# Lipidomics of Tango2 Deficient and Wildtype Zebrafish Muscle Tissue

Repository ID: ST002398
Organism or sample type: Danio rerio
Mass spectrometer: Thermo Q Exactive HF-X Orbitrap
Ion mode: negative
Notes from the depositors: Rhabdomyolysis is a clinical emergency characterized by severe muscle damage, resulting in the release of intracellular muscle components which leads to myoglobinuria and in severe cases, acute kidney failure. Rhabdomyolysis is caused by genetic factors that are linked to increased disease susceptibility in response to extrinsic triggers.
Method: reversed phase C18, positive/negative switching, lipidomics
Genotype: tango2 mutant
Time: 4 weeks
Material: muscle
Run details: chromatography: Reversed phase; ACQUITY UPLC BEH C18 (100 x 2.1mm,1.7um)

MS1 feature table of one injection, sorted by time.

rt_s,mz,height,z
264,822.082,2.2e5,-
265,883.148,2.8e5,-
265,415.017,2.0e5,-
267,864.540,3.9e5,-
267,388.043,3.8e5,-
267,203.832,1.4e5,-
268,880.145,4.8e5,-
268,218.918,3.8e5,-
270,390.041,6.5e5,-
270,882.143,4.5e5,-
270,796.086,2.4e5,-
270,437.364,2.3e5,-
270,395.010,1.8e5,-
270,247.000,1.7e5,-
271,416.075,3.2e5,-
271,344.997,1.6e5,-
272,823.075,3.7e5,-
272,418.072,3.0e5,-
272,434.026,2.5e5,-
272,385.009,2.1e5,-
272,225.798,2.0e5,-
274,464.075,4.4e5,-
274,466.071,3.7e5,-
275,205.840,6.7e5,-
275,218.898,1.8e5,-
277,1666.964,2.6e5,-
278,416.056,3.4e5,-
278,862.527,2.9e5,-
278,612.040,2.3e5,-
279,1566.971,2.6e5,-
281,568.363,4.1e5,1
282,414.059,3.1e5,-
282,501.036,1.6e5,-
284,411.348,6.4e5,-
284,508.341,4.5e5,-
284,331.000,1.7e5,-
284,284.997,1.6e5,-
285,791.517,5.7e5,-
285,471.025,3.0e5,-
285,415.018,2.7e5,-
285,329.004,2.0e5,-
286,383.103,2.3e5,-
288,451.380,4.4e5,-
288,248.996,2.2e5,-
288,225.897,1.5e5,-
289,454.136,5.2e5,-
289,301.674,2.2e5,-
291,473.283,5.4e5,-
291,456.132,3.6e5,-
291,433.332,3.1e5,-
291,341.003,2.7e5,-
291,490.112,2.7e5,-
291,297.243,2.7e5,-
291,297.869,2.2e5,-
291,381.016,1.9e5,-
291,539.788,1.7e5,-
292,373.010,1.6e5,-
293,501.016,3.0e5,-
293,491.050,2.3e5,-
293,432.124,1.9e5,-
295,461.117,4.9e5,-
295,497.224,3.1e5,-
295,395.353,3.1e5,-
295,361.009,2.1e5,-
295,254.987,1.5e5,-
295,294.183,1.5e5,-
296,480.151,6.0e5,-
296,218.913,5.8e5,-
296,381.106,4.4e5,-
296,486.189,4.0e5,-
296,482.148,2.9e5,-
296,430.994,2.0e5,-
296,298.993,1.9e5,-
298,245.080,2.8e5,-
298,322.993,1.7e5,-
299,242.176,4.8e5,-
299,1566.972,2.8e5,-
299,381.232,2.1e5,-
299,332.997,1.9e5,-
300,746.616,3.8e5,-
300,405.016,3.0e5,-
302,491.189,6.3e5,-
302,485.200,3.1e5,-
302,228.989,2.3e5,-
302,425.364,2.2e5,-
302,385.010,2.0e5,-
302,305.002,2.0e5,-
302,319.817,1.8e5,-
303,413.159,3.5e5,-
303,507.252,2.9e5,-
303,441.253,2.2e5,-
304,407.122,3.7e5,-
304,418.160,2.8e5,-
304,381.338,2.6e5,-
304,762.601,2.2e5,-
304,432.123,2.2e5,-
306,218.905,4.9e5,-
306,1666.963,2.4e5,-
306,415.017,1.9e5,-
307,1075.077,3.1e5,-
307,387.024,3.0e5,-
307,320.996,2.3e5,-
309,889.069,2.2e5,-
309,226.971,1.9e5,-
312,297.153,1.9e5,-
312,395.011,1.6e5,-
313,404.056,2.5e5,-
314,402.059,2.9e5,-
316,385.010,1.8e5,-
317,864.539,4.1e5,-
317,321.814,2.4e5,-
317,264.990,2.3e5,-
317,813.073,2.3e5,-
317,540.037,2.2e5,-
317,539.788,2.0e5,-
319,381.015,1.8e5,-
320,491.049,2.2e5,-
320,867.086,2.1e5,-
322,209.834,3.0e5,-
322,428.075,2.5e5,-
322,201.835,2.4e5,-
322,256.955,2.3e5,-
322,365.003,1.9e5,-
323,862.582,6.1e5,1
323,745.612,5.2e5,-
324,218.915,4.9e5,-
324,735.584,4.8e5,-
324,851.106,2.4e5,-
324,381.232,2.0e5,-
324,203.832,2.0e5,-
326,299.866,3.7e5,-
326,862.526,2.5e5,-
326,669.051,2.4e5,-
326,535.794,2.4e5,-
326,249.978,2.1e5,-
327,297.869,3.6e5,-
329,220.845,2.7e5,-
329,432.123,2.4e5,-
329,265.851,2.3e5,-
330,301.689,4.1e5,-
330,1075.077,2.7e5,-
330,539.032,1.7e5,-
332,793.533,4.9e5,-
332,405.016,2.6e5,-
335,499.365,2.3e5,-
335,217.850,1.6e5,-
336,813.073,2.8e5,-
336,599.049,2.2e5,-
338,481.203,6.4e5,-
338,496.103,3.3e5,-
339,261.892,5.4e5,-
339,218.903,2.0e5,-
341,501.016,2.8e5,-
342,431.013,2.5e5,-
342,228.969,2.1e5,-
344,301.674,3.3e5,-
344,217.865,3.2e5,-
344,910.143,2.4e5,-
345,218.919,2.7e5,-
345,299.259,2.0e5,-
348,332.997,2.6e5,-
348,599.051,2.5e5,-
349,319.817,2.3e5,-
349,319.001,2.0e5,-
349,297.244,1.8e5,-
351,479.412,5.0e5,1
351,481.428,3.2e5,-
351,385.009,1.9e5,-
352,440.997,2.8e5,-
352,240.990,2.4e5,-
352,216.989,2.3e5,-
352,281.003,1.3e5,-
354,414.080,5.7e5,-
354,478.084,4.9e5,-
354,460.155,3.1e5,-
354,497.422,2.8e5,-
354,294.183,2.4e5,-
354,264.991,2.2e5,-
354,248.996,2.2e5,-
354,328.984,1.5e5,-
354,242.986,1.4e5,-
355,219.892,4.8e5,-
355,381.106,4.3e5,-
355,221.889,3.9e5,-
355,1136.242,3.4e5,1
355,381.338,2.5e5,-
357,428.101,6.8e5,-
357,476.087,6.3e5,-
357,762.602,4.0e5,-
357,636.341,3.5e5,-
357,339.164,3.3e5,-
357,471.025,2.6e5,-
357,341.003,2.6e5,-
357,297.153,2.1e5,-
357,358.994,1.3e5,-
358,863.501,6.0e5,-
358,395.125,5.4e5,-
358,440.156,4.7e5,-
358,399.123,4.5e5,-
358,374.133,4.2e5,-
358,400.125,4.1e5,-
358,321.211,3.9e5,-
358,398.124,3.8e5,-
358,736.588,3.6e5,-
358,446.162,3.4e5,-
358,461.003,3.1e5,-
358,442.153,3.1e5,-
358,655.446,2.3e5,-
358,400.105,2.3e5,-
360,493.427,4.4e5,-
360,737.585,3.2e5,-
360,247.000,2.5e5,-
360,320.996,2.4e5,-
360,381.016,2.0e5,-
361,541.030,2.3e5,-
361,281.249,2.2e5,-
361,324.991,2.2e5,-
361,441.253,2.2e5,-
361,305.003,1.9e5,-
361,228.969,1.9e5,-
362,218.907,5.8e5,-
362,301.675,4.5e5,-
362,1075.077,3.0e5,-
362,228.990,1.8e5,-
364,433.333,2.8e5,-
364,861.622,2.6e5,-
364,356.998,1.9e5,-
365,446.085,7.1e5,-
365,796.086,3.1e5,-
365,452.119,3.1e5,-
365,535.794,2.8e5,-
365,436.028,2.5e5,-
365,220.845,2.3e5,-
365,1666.966,2.0e5,-
367,321.814,2.1e5,-
367,365.004,1.9e5,-
368,266.987,2.5e5,-
370,453.396,6.4e5,1
371,415.017,2.6e5,-
371,501.016,2.5e5,-
371,367.034,2.4e5,-
372,254.987,1.8e5,-
375,1666.964,2.2e5,-
377,861.055,3.0e5,-
377,1566.970,2.9e5,-
377,535.794,2.0e5,-
378,405.016,2.6e5,-
378,217.865,2.6e5,-
378,385.009,2.1e5,-
380,862.580,4.9e5,-
381,437.401,2.9e5,-
381,796.085,2.7e5,-
382,409.137,4.4e5,-
382,482.166,4.3e5,-
382,484.163,3.6e5,-
382,420.990,2.1e5,-
382,411.134,2.0e5,-
382,258.819,1.4e5,-
384,518.143,3.2e5,-
384,737.584,2.7e5,-
384,669.053,2.4e5,-
384,248.996,2.0e5,-
384,298.994,1.8e5,-
384,361.009,1.5e5,-
385,539.788,2.3e5,-
385,612.039,1.9e5,-
385,204.989,1.9e5,-
387,319.817,3.1e5,-
388,794.075,3.4e5,-
388,381.232,2.0e5,-
388,247.000,1.8e5,-
390,332.997,2.4e5,-
391,242.176,2.6e5,-
393,203.832,2.0e5,-
394,467.411,3.4e5,-
394,725.643,2.2e5,-
395,379.000,1.4e5,-
397,301.675,4.1e5,-
398,420.990,2.3e5,-
400,699.255,6.1e5,1
400,259.816,5.8e5,-
400,538.413,5.7e5,-
400,783.550,2.8e5,-
400,960.601,2.7e5,-
400,217.850,2.4e5,-
401,430.091,6.3e5,-
401,501.016,2.6e5,-
401,436.027,2.1e5,-
402,432.087,5.2e5,-
402,496.103,3.8e5,-
402,367.034,2.8e5,-
402,471.024,2.8e5,-
402,235.926,1.9e5,-
404,1075.077,3.0e5,-
404,540.037,2.3e5,-
404,324.990,1.7e5,-
404,296.997,1.5e5,-
405,1666.962,2.3e5,-
405,249.978,1.5e5,-
407,299.866,5.0e5,-
407,509.331,4.3e5,-
407,846.081,3.3e5,-
407,248.996,2.8e5,-
407,256.822,2.1e5,-
407,431.030,1.5e5,-
407,423.007,1.4e5,-
407,336.991,1.3e5,-
410,201.835,3.0e5,-
410,387.025,2.7e5,-
410,861.612,2.5e5,-
410,381.232,2.3e5,-
410,266.987,2.1e5,-
410,910.143,2.0e5,-
410,456.132,1.8e5,-
410,669.052,1.8e5,-
411,527.396,4.2e5,-
411,227.795,2.2e5,-
413,323.013,2.0e5,-
413,321.211,1.8e5,-
414,263.889,3.7e5,-
417,863.591,3.8e5,-
417,225.798,3.0e5,-
417,434.026,2.6e5,-
419,465.208,3.9e5,-
419,332.113,1.8e5,-
420,415.017,2.4e5,-
423,367.035,2.4e5,-
426,864.533,3.5e5,-
426,1566.970,2.8e5,-
426,228.969,2.4e5,-
427,1765.954,5.7e5,-
427,297.869,3.9e5,-
427,245.079,2.8e5,-
429,539.788,2.2e5,-
429,395.011,1.9e5,-
429,228.989,1.5e5,-
430,215.868,3.9e5,-
430,796.085,2.1e5,-
430,365.003,1.8e5,-
432,863.503,7.3e5,-
432,321.814,2.9e5,-
433,560.042,3.0e5,-
433,432.124,3.0e5,-
435,319.817,3.7e5,-
435,481.009,3.1e5,-
436,863.597,3.7e5,-
437,1466.979,2.4e5,-
437,436.028,2.3e5,-
437,323.013,2.1e5,-
439,626.276,5.5e5,-
439,456.133,3.9e5,-
439,628.272,3.7e5,-
439,254.987,2.1e5,-
440,521.459,6.6e5,-
440,821.594,4.0e5,-
440,409.138,3.5e5,-
440,465.342,3.2e5,-
440,411.136,3.1e5,-
440,504.118,2.9e5,-
440,358.995,2.0e5,-
441,219.892,7.2e5,-
441,381.232,4.2e5,-
441,471.025,3.0e5,-
441,425.258,2.6e5,-
441,423.385,2.6e5,-
441,419.240,2.5e5,-
441,549.490,2.4e5,-
443,397.228,6.4e5,-
443,455.148,6.2e5,-
443,463.148,5.9e5,-
443,669.462,5.9e5,-
443,321.211,5.5e5,-
443,661.441,5.3e5,-
443,382.182,5.1e5,-
443,301.675,4.2e5,-
443,404.161,3.6e5,-
443,523.475,3.1e5,-
443,864.538,3.1e5,-
443,399.185,2.8e5,-
444,762.603,7.1e5,1
444,715.615,6.0e5,-
444,221.889,5.6e5,-
444,460.146,5.4e5,-
444,441.254,5.4e5,-
444,479.358,5.1e5,-
444,474.193,4.8e5,-
444,454.136,4.6e5,-
444,712.461,4.2e5,-
444,457.145,4.1e5,-
444,593.518,3.3e5,-
444,470.199,3.3e5,-
444,579.501,3.2e5,-
444,539.470,3.1e5,-
444,387.025,2.9e5,-
444,235.926,2.5e5,-
444,411.349,2.5e5,-
444,511.040,1.8e5,-
444,387.008,1.6e5,-
446,605.408,6.1e5,-
446,297.153,4.6e5,-
